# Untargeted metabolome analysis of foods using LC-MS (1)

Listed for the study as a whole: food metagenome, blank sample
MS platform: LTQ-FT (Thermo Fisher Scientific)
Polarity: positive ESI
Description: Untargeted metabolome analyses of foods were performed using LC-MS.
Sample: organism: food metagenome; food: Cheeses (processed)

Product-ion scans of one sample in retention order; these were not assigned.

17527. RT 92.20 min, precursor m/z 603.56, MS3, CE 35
mass = np.array([265.302, 264.218, 248.276, 263.135, 319.367, 175.111, 320.452, 266.499, 339.183, 190.298, 528.455, 191.228, 199.133, 202.224])
rel = np.array([100.0, 51.6, 31.1, 25.1, 24.9, 24.5, 19.4, 18.1, 17.7, 17.6, 17.2, 14.5, 13.3, 13.0])

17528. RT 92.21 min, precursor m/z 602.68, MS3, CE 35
mass = np.array([567.660, 373.271, 265.403, 282.370, 191.190, 217.270, 301.279, 321.890, 498.611, 177.402, 319.408, 264.250, 187.454, 339.289])
rel = np.array([100.0, 59.2, 43.1, 39.9, 38.7, 33.7, 26.9, 26.4, 24.3, 18.7, 17.7, 13.9, 12.5, 11.5])

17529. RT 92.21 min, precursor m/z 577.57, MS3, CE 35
mass = np.array([320.335, 503.704, 239.161, 321.323, 263.016, 265.243, 558.479, 484.771, 174.012, 219.314, 249.203, 220.137, 322.596, 313.222])
rel = np.array([100.0, 50.6, 48.8, 31.8, 30.1, 28.8, 24.7, 21.5, 20.1, 18.0, 15.5, 15.2, 13.6, 13.6])

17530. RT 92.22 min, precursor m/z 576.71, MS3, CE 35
mass = np.array([320.349, 264.435, 263.260, 502.236, 319.341, 245.156, 239.011, 175.161, 171.253, 250.320, 163.405, 214.373, 194.096, 282.899])
rel = np.array([100.0, 76.8, 73.4, 67.1, 60.0, 49.1, 44.7, 29.5, 22.6, 21.6, 21.4, 18.2, 17.5, 16.1])

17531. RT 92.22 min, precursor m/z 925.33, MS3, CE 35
mass = np.array([699.493])
rel = np.array([100.0])

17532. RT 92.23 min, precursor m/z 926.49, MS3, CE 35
mass = np.array([705.376, 581.248, 799.176, 423.112, 837.137, 442.004, 361.229, 750.070, 529.049, 441.221, 431.493, 573.008, 687.235, 881.471])
rel = np.array([100.0, 62.1, 51.6, 34.3, 20.9, 18.2, 17.5, 17.2, 17.0, 16.7, 15.8, 15.8, 11.2, 9.3])

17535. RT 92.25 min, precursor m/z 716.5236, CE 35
mass = np.array([575.519, 576.528])
rel = np.array([100.0, 20.0])

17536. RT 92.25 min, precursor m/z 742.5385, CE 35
mass = np.array([603.578, 602.800, 601.614])
rel = np.array([100.0, 21.7, 7.8])

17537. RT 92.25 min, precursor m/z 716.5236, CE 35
mass = np.array([577.543, 576.581, 575.670])
rel = np.array([100.0, 45.8, 14.1])

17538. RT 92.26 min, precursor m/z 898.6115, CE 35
mass = np.array([881.515, 291.309, 880.810, 837.377, 335.192, 397.106, 353.010, 485.195])
rel = np.array([100.0, 11.0, 5.9, 5.8, 5.6, 5.1, 3.8, 3.6])

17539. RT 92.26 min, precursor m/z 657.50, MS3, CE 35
mass = np.array([598.248, 474.410, 346.537, 434.363, 183.792, 598.930, 290.388, 228.517])
rel = np.array([100.0, 20.5, 8.4, 6.2, 4.7, 4.6, 4.4, 3.3])

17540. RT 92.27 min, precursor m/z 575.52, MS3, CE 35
mass = np.array([319.411, 263.319, 239.119, 501.626, 245.387, 189.203, 249.222, 335.320, 483.777, 313.505, 203.079, 519.501, 301.273, 175.176])
rel = np.array([100.0, 64.9, 50.8, 45.2, 18.7, 14.0, 13.6, 13.6, 13.3, 13.2, 13.1, 12.5, 12.5, 12.0])
